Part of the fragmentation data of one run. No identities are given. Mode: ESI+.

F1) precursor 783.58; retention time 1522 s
strong (>30%): 765.3281 685.3151 739.3920 746.9971 484.2874 350.7421 747.5338 369.2281 405.3872 701.3663 752.5723 377.1579 741.5098 511.2607 591.1429 623.2633 443.3186 230.0729 436.9933
medium (5-30%): 751.7013 493.3357 695.5587 413.1726 407.2366 365.3332 595.3052 358.1442 472.8253

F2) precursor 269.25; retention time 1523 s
strong (>30%): 237.1192 251.1264 219.1619 269.2517
medium (5-30%): 227.1701 252.0738 241.1229 223.1598 195.1868 233.0584 199.2040 187.0968 212.9895 228.0960 181.0983 185.0629 224.1957 135.0699 191.2001 212.1802 224.9740 111.0662
weak (<5%): 255.1533 149.0451 208.0485 121.0749 236.2451 241.9906

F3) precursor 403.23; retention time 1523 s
strong (>30%): 328.9169 385.1150
medium (5-30%): 357.1894 272.7423 386.0624 359.2797 268.7729 367.2511 343.1089 360.6682 361.2767
weak (<5%): 375.1973 362.1308 375.9793 384.2194 339.2916 371.1594 345.4065 344.8896 344.0908 346.1200 321.2130 331.1897 341.1097 249.2057 300.3310 317.3559 138.8881

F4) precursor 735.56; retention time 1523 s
strong (>30%): 607.2549 667.8822 691.3572 539.1212 615.1254 431.2472 619.2295 589.3942 571.2017 717.4565 593.2578 542.4509 681.4976 665.1526 464.0817 450.8834 407.3081 640.3148 647.5702 547.3994 327.2540 425.2800 403.2210 628.1446 386.1120 586.3163 322.3196 427.1153

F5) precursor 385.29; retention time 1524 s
strong (>30%): 385.2922
medium (5-30%): 367.1164 341.1873 339.1747 368.0286 357.2002 325.1604
weak (<5%): 349.1583 342.2110 248.2820 205.0472 358.0820 317.2397 229.0593 226.0584 343.2697 327.3381 198.8841 236.1482 305.3670 298.3097 271.1752 203.0890 184.9544 187.9738 235.2033 313.2974 161.9165

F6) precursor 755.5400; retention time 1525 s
strong (>30%): 696.3591
medium (5-30%): 695.4445 737.1873 719.2952 709.3788 572.6498 711.6570 657.2786
weak (<5%): 673.0722 631.2970 451.2229 477.2789 543.3246 600.5450 571.6758 427.0526 670.8474 593.5059 480.3245 250.9829 710.4305 699.0101 393.1115 442.4503 459.1967 510.4920 441.0879 431.0364

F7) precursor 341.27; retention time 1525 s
strong (>30%): 323.1346 324.1624 313.0406 295.0806
medium (5-30%): 297.0655 326.2657 305.2828 282.3170 299.2528 268.2423 298.2470 279.2516 166.9938 296.0970 281.0781 325.2254 245.2604 201.1176 266.9522 274.2555 314.3583 223.0917 271.0552 285.1397 303.3366 327.1080 208.0677 265.0402

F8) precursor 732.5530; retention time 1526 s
strong (>30%): 496.2913 688.3152 498.6650 516.9100 715.4144 495.4784 702.4388 606.5171 614.5316 292.0930 332.1552 478.2908 470.9073 410.8675 668.0571
medium (5-30%): 634.1567 565.4464 376.7800 652.7886 703.8665 384.4034 575.2885 714.9050 387.2036 674.2048 321.1220 383.2598 592.7402

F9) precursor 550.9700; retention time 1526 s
strong (>30%): 533.1843 532.1932
medium (5-30%): 505.3644 425.1927 487.4867 514.9952 312.3355 431.1371 469.1513 332.3835 515.5667 349.1326 489.2730 492.8718 433.4261 477.3101 397.4067 423.5081 509.3132 530.3079 507.2220 404.0327 521.1613 471.1083 522.0207 534.1489 424.3847 278.2758

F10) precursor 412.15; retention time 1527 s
strong (>30%): 394.1950 395.1083 368.0222
medium (5-30%): 383.1601 393.2486 384.3464 376.2029 366.2818 353.2076 369.0011 294.1735 352.1660 339.9914 350.3099 332.1193 285.3112 205.9296 341.9771 318.3766 367.0482 355.3303 300.0576 175.1152 385.1060 375.1593 313.1808 344.3166 356.2587

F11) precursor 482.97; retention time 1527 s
strong (>30%): 465.1551 464.1683
medium (5-30%): 438.0989 423.1226 425.1123 436.1108 437.0992 454.2983 357.2252 439.1802 450.4297 441.1814 420.3127 399.3297 408.1954 363.0719 422.2720 453.2968 411.2098 213.8975 426.2546 415.1596 438.6698 253.1212 446.3861 254.8868 468.3254 355.1472

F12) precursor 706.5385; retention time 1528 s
strong (>30%): 688.2273 663.3248 608.9919
medium (5-30%): 662.2897 500.0726 503.3107 385.9653 326.9604 690.6406 391.2539 632.5472 588.1702 531.3845 520.0217 659.9720 689.0594 687.5154 634.9379 650.4792 251.1812 670.5495 584.4327 643.0638 483.4190 369.1796 639.1212 460.2070 299.2014

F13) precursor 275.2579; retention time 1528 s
strong (>30%): 257.1056 106.9957 258.0533
medium (5-30%): 88.9598 247.1646 229.1691 219.0274 213.0987 232.2278 233.0032 230.0731 201.1398 147.0457 231.0399 148.8717 245.1380 216.1118 212.1194 161.0125 244.1196 248.1825
weak (<5%): 201.9830 164.1122 151.0836 137.0972 259.9160 207.1208 215.2034

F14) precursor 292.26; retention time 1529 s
strong (>30%): 219.1428
medium (5-30%): 274.1557 275.1134 246.2071
weak (<5%): 232.1646 256.0698 247.0188 221.9935 248.1387 264.2805 233.0881 249.1864 251.0040 236.0440 257.1439 181.9853 160.0794 234.1886 176.0501 235.0851 221.0822 262.1846 154.0321 207.2269 185.8984 122.8599 265.2415 277.2216

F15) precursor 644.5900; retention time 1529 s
strong (>30%): 626.2358 627.1431 273.2155 608.9159 353.0990 587.2704 613.2014
medium (5-30%): 562.3755 459.4636 491.0421 315.2397 628.0623 597.8251 457.3969 571.0814 461.2538 573.2736 480.2977 616.3454 599.2764 361.1707 417.3817 458.9199 608.0176 282.1037 585.2424 600.2529 605.4222

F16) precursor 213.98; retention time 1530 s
strong (>30%): 172.9144 196.1328
medium (5-30%): 157.9531 168.2111 172.0769 195.0163 197.0262 186.1898 155.0248 157.1060 171.1178 182.1506 154.1221 83.0366 198.1458 130.0368
weak (<5%): 94.9004 131.0667 136.9282 127.0192 124.1641 168.8551 141.1757 127.9180 88.0208 151.9727 165.0857 104.9778

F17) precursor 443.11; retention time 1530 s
strong (>30%): 425.1847 424.1270 398.2586
medium (5-30%): 297.1102 414.9220 298.1610 339.1398 397.0893 370.8876 399.1572 315.1792 237.0754 279.0202 379.1452 411.1051 407.0894 251.1368 412.0404 293.2666 261.2771 355.0315 255.1923 211.1984 366.9644 354.1313 381.3699 158.9557 157.1202

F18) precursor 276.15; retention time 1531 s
strong (>30%): 258.1371
medium (5-30%): 230.1451 234.0801 259.1325 217.1290 231.0059 248.1892 206.1019 262.2297 233.0597 232.2753 252.8091 217.9363
weak (<5%): 181.1915 215.0931 186.0370 218.8705 151.9536 199.1861 216.1896 151.0928 220.0986 197.0892 203.1281 201.9647 163.7963 150.0355 204.1928

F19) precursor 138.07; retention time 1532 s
strong (>30%): 95.8830 121.1217 120.0321
medium (5-30%): 109.9058 111.0492 55.9593
weak (<5%): 123.1225 82.0387 108.9638 92.8678

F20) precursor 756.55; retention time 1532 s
strong (>30%): 697.4918 737.9086 738.6917
medium (5-30%): 720.3516 384.2141 687.3093 569.4456 554.3989 601.0752 572.6446 461.0948 493.1335 707.9706 263.0584 471.1765 277.3086 425.2002 656.2543 637.3654 360.2579 479.3343 725.1454 406.2472 612.4039 589.1390 390.3138 698.2806 350.0041

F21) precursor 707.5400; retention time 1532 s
strong (>30%): 689.2964 660.9100 386.7507
medium (5-30%): 650.7822 624.8887 419.2406 548.0626 663.2950 672.3460 441.2229 474.0974 678.1288 651.4962 635.4990 639.5191 662.6456 606.2274 609.2186 401.2795 629.1771 543.3372 385.1418 532.8243 217.0753 647.8662 633.1687 565.2003 691.1553

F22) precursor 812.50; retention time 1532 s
strong (>30%): 754.4087
medium (5-30%): 752.5671 794.2915 644.9768 661.0513 528.3807 551.7827 762.6167 421.4042 456.6990 464.8337
weak (<5%): 374.1579 427.0613 413.0629 738.2521 523.4266 731.4603 590.0362 740.1957 599.2393 637.1169 691.9550 653.9692 793.3225 652.1321 492.0475 550.1089 431.1092

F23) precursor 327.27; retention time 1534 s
strong (>30%): 309.1097
medium (5-30%): 281.2179 310.0651 299.1981 282.2466 291.1690 283.2019 311.2363 268.0908 267.0954 214.9008 284.1130 201.0831 271.0127
weak (<5%): 227.1216 252.9797 130.9949 295.2119 269.2931 263.9943 214.1029 221.0574 263.0938 247.2238 208.0474 177.1678 241.0212 243.2966

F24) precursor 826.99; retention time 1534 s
strong (>30%): 808.9452
medium (5-30%): 814.1542 472.0921 497.3115 569.0874 696.3967 643.3552 401.0524 781.1310 545.2387 445.4216 783.5162 582.1148 777.0156 711.1753 529.1760 462.2423 748.3131 739.8702 580.4527 278.2876 608.5449 664.4899 764.4467 671.5394 721.3336 503.2904 541.3644

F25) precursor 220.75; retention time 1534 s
strong (>30%): 202.1024 203.0808 204.1393 193.0920 176.9357
medium (5-30%): 175.0783 178.0493 162.1065 179.0159 176.1283 191.9756 161.0724 191.1095 179.9596 160.1000 164.0120 162.9498 147.1063 137.0217 135.0360 174.1009 206.1351 159.1907 171.8131 133.9920
weak (<5%): 151.0552 212.0332 164.8956

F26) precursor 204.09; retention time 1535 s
strong (>30%): 186.0505 125.9732 167.8914
medium (5-30%): 161.9781 138.0860 187.0522 189.0371 144.0976 162.9470
weak (<5%): 176.1283 160.9559 146.1475 148.1267 83.9599 175.0509 149.1747 121.9839 160.1990 120.9893 59.8985 107.9813 142.1166

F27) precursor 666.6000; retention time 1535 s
strong (>30%): 623.3904 649.3801 608.0577 648.8254 622.4648 648.1953 590.9393 433.3292 584.0295 570.3672 424.1570 396.1747 378.8097 402.9786 631.4621 491.2160 398.1160 403.8069 435.4846
medium (5-30%): 554.1277 535.4063 457.9674 453.3464 505.3185 323.1277 565.0191 417.1404 443.9987

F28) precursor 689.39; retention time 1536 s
strong (>30%): 435.1825 671.2889 651.5484 348.2728 282.1840 645.2903 630.5051 581.3409 653.1602 547.5842 644.2448
medium (5-30%): 629.1602 456.3356 671.9689 485.3943 656.8469 240.1807 572.9960 452.2672 420.9981 486.3409 530.2210 470.7613 378.0306 388.9850 521.6224 627.1744 662.6948

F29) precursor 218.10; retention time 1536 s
strong (>30%): 200.0101 167.9698 186.1656 176.0130 190.0095 125.9781 176.9781
medium (5-30%): 201.0691 147.8866 140.0861 172.2021 161.0655 174.1404 162.0980 138.0404 159.1628 173.1042 199.1279 175.0080 188.2274 189.0392 146.0953 187.0619 184.9872 149.8650 124.9858
weak (<5%): 202.1514 181.9121

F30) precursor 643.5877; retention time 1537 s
strong (>30%): 599.4106 625.3326 600.2526 504.4286 585.2837 543.3470
medium (5-30%): 626.1931 313.1355 240.9646 608.1171 335.3229 523.4650 349.3203 578.8193 587.2938 605.4164 329.3967 458.5095 495.2354 613.1848 445.1508 550.3000 607.4350 597.2162 560.3845 600.8628 438.3470 251.2391

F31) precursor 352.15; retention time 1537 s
strong (>30%): 334.0957
medium (5-30%): 335.1045 310.3810 308.1537 333.2215 316.3272 325.2569 292.2267 278.1470 293.0648 352.1528 306.2960 255.1805 281.1876 270.1558 324.1915 213.0880 268.1967 290.2637 307.1662 295.3184 288.0201 165.8132 320.1858
weak (<5%): 311.1841 317.1570 336.9716 304.8299

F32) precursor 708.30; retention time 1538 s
strong (>30%): 689.9905 690.4933 591.1385 664.2375 460.7361 364.9669 654.3988 648.7088 384.0658 533.2205 534.2802 479.4958 248.1768 318.2679 365.9791 519.3238 632.1616 507.2213 588.5059 418.5047 676.1674 635.2806 457.5395
medium (5-30%): 382.1098 670.2499 414.0884 594.9528 419.2131

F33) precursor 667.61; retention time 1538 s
strong (>30%): 650.0823 649.4358 623.3328 413.1312 639.3057
medium (5-30%): 608.6141 551.1342 624.2299 599.3989 648.8649 217.1622 507.1400 650.9738 370.1645 632.1375 652.3042 315.2556 539.3842 471.7162 428.8852 410.2243 442.1029 274.2636 379.0825 600.4674 349.0130 547.6404 414.1660

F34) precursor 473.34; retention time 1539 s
strong (>30%): 431.3215 413.2862 455.1802
medium (5-30%): 456.1674 430.2838 454.4726 437.1844 415.2681 427.3297 412.7628 429.4226 445.2440 373.2572 327.2232 360.2560 409.2232 428.1737
weak (<5%): 465.1638 378.1133 363.0934 457.0795 459.2150 314.9918 452.7775 303.1279 383.3275 339.8197 349.2010

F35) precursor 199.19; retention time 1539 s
strong (>30%): 181.0158 110.9416
medium (5-30%): 108.0023 96.9436 153.0902 171.0461 83.9866 82.9676 112.0261 122.0010 68.9668 139.0999 72.0053 163.9288 182.1111 156.8914 93.0741 94.0591 69.9727 97.9988 169.1042 114.9774 154.1190 163.1172 136.9150 156.1388 100.9742 128.0759

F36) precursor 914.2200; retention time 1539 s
strong (>30%): 895.6465 870.1854 671.2105 806.2165 796.3445 852.2493
medium (5-30%): 572.8080 452.8964 523.2165 442.4251 894.9969 750.7615 603.1984 853.6553 708.2802 539.2395 414.1180 897.0076 513.2824 818.3278 769.5469 678.0901 472.7007 571.2842 855.5348 408.2754 649.3732 459.1256

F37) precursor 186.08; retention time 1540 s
strong (>30%): 168.0269
medium (5-30%): 144.0029 125.9930 137.9714 169.0472 60.0101 140.0474 129.9969 116.0197
weak (<5%): 126.9248 114.0218 141.1195 143.0710 144.9441 149.8398 97.9710 170.9703 108.9265 142.0221 99.9703 124.0331 157.9019 83.1160 153.9134 87.9905 83.9109

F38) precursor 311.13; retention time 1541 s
strong (>30%): 142.8976
medium (5-30%): 292.9914 269.2241 283.2789 251.9015 265.2283
weak (<5%): 251.2245 267.1713 296.2126 294.1625 253.2330 266.1497 275.0869 175.0121 209.1431 270.3180 241.1752 161.1102 237.2012 279.2829 268.2328 247.0471 187.1707 111.0461 197.9954 296.9964 223.2002 167.8828

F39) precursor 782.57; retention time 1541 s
strong (>30%): 782.5792 764.9802 764.3451 702.1339 722.3110
medium (5-30%): 736.2836 738.4023 395.1587 451.1871 519.2654 494.2713 445.2567 515.9916 700.1879 435.3654 506.7525 363.3317 746.2557 640.5663 744.1602 700.8179 750.7587 589.3132 714.9248 744.8654 690.1255 665.5428 448.4573

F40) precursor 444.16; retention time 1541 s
strong (>30%): 425.1816 426.1008 400.3036 427.1359 385.1671 401.1273
medium (5-30%): 417.1762 384.1480 402.2379 397.4001 383.1042 430.1729 332.1931 355.1702 399.2365 328.1992 386.2609 408.3886 332.8089 350.2891 307.1388 409.2983 376.0531 398.2717 331.2039 382.2632 210.1378 411.3001

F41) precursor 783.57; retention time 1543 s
strong (>30%): 599.0136 765.4247 555.0853 764.7825 726.7281 603.4517 553.4115 527.2228 548.1508 443.2702 479.1840 335.1193 487.2235 274.2390 696.3146 637.1792 606.4232 669.2244 529.2321 664.2000 665.0356 509.0901 725.2056 483.1582 668.1530 539.0773 473.1683 703.0126

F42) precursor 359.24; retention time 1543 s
strong (>30%): 341.0907 342.2516
medium (5-30%): 313.2808 340.1268 315.1110 331.1238 300.2070 278.0339 314.0681 247.1206 301.2080 302.2139 246.0866 316.8919 288.1103 244.0521 261.1686 271.2597 286.2100 163.9838 267.9409 285.1070 316.2053 297.0112
weak (<5%): 299.1035 273.1980 330.3331 217.2665

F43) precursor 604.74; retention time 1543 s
strong (>30%): 586.2283 587.2515 525.1379 560.5762
medium (5-30%): 484.7506 343.1917 486.9399 503.2777 500.5435 568.9222 567.9904 573.2559 533.3855 558.0038 545.3961 369.8417 528.7126 175.0741 541.5173 493.4116 316.1469 547.2512 477.3993 519.4147 209.1413 273.1689 347.1893 518.0035

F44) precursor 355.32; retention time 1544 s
strong (>30%): 313.1748 314.2168 337.1572 332.1585 331.2217 338.1135
medium (5-30%): 277.1100 296.1208 295.1090 311.0485 310.1153 309.1346 328.2285 319.0679 312.1812 298.2579 256.1031 327.1414 293.1762 175.0651 198.0779
weak (<5%): 149.1388 319.9034 245.0662 330.6644 224.0821 322.8052 225.1758

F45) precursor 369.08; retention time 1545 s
strong (>30%): 311.0466 351.1188 350.2067
medium (5-30%): 323.0128 295.2217 325.1783 337.1018 341.4023 352.2396 353.1380 323.8512 332.1764 333.2275 310.2201 327.1801 268.1316 340.2245 301.1509 283.3562 272.3423 285.1554 291.1570 313.2219 308.0987 307.3311 287.0241 215.1890 242.0397

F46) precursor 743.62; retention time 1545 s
strong (>30%): 725.5333 697.2200
medium (5-30%): 700.1445 726.2912 374.7417 560.2283 643.1687 683.6045 680.4839 535.2934 553.1200 633.1685 589.5143 501.2526 698.2159 705.3391 615.1784 319.0087 489.0688 456.8322 307.3473 539.3342 433.2964 557.5669 429.3682 435.1687 519.1196 341.9749

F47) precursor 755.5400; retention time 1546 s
strong (>30%): 696.3360
medium (5-30%): 737.4414 695.2588 572.4472 712.2422 382.9949 627.5157 719.5342 440.2444 746.6097 709.4393 598.8278 550.6720 559.2856 614.2999 467.1357 753.9993 624.8428 724.5999 697.8452 708.8914 650.2179
weak (<5%): 380.3641 521.1589 740.9717 369.2050 611.0718 601.4196

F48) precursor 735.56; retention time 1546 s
strong (>30%): 717.2487 735.5540 673.3875
medium (5-30%): 726.3998 716.7023 369.1801 692.3431 432.7019 707.0206 406.0770 718.6094 415.0447 521.3654 447.0849 444.1559 459.3937 616.9337 357.3058 677.4959 469.0807 690.0027 425.2503 561.2227 667.9679 595.1414 455.3645 667.3459 297.0371

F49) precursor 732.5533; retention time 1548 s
strong (>30%): 713.8695 416.1120 476.3723 496.4162 662.9377 501.0431 652.1627 413.3463 440.1669 688.3256
medium (5-30%): 525.4748 650.1982 702.7281 554.0751 528.0612 562.3943 254.2543 642.1147 601.1229 478.3884 566.1918 490.2379 589.4955 480.9046 694.8753 676.2865 418.0882 359.0710

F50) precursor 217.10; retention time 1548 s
strong (>30%): 199.0511 189.0297 175.0223 176.1195 200.0311
medium (5-30%): 174.1872 181.0291 171.9727 172.9427 202.1688 190.0466 170.9658 188.1356 160.1202 121.8722 184.8605 123.0773 146.0901 143.0383 159.2013 129.1093 203.2444 158.0837 187.2342 161.1103 177.0336
weak (<5%): 94.1312 201.1513

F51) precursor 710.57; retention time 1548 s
strong (>30%): 666.3030 667.3294 595.7114 665.3846 691.9531 629.6650 648.6401 664.1263 392.9968 692.9806 657.2265 651.9166 584.3212 693.4894 332.2329 315.1981
medium (5-30%): 399.1799 467.1118 450.2456 312.2856 522.0524 376.2704 534.2451 433.1710 382.4542 360.6715 671.4000 512.9168

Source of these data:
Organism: Spheciospongia vesparium
MS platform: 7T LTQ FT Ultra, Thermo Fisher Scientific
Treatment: inhalant reef water
Method: reverse phase LC, positive ESI, FT-ICR
Setting: near-shore hard bottom reef
Material: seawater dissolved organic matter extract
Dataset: MetaboLights MTBLS281 - GNPS Sponge exhalent seawater contains a unique chemical profile of dissolved organic matter
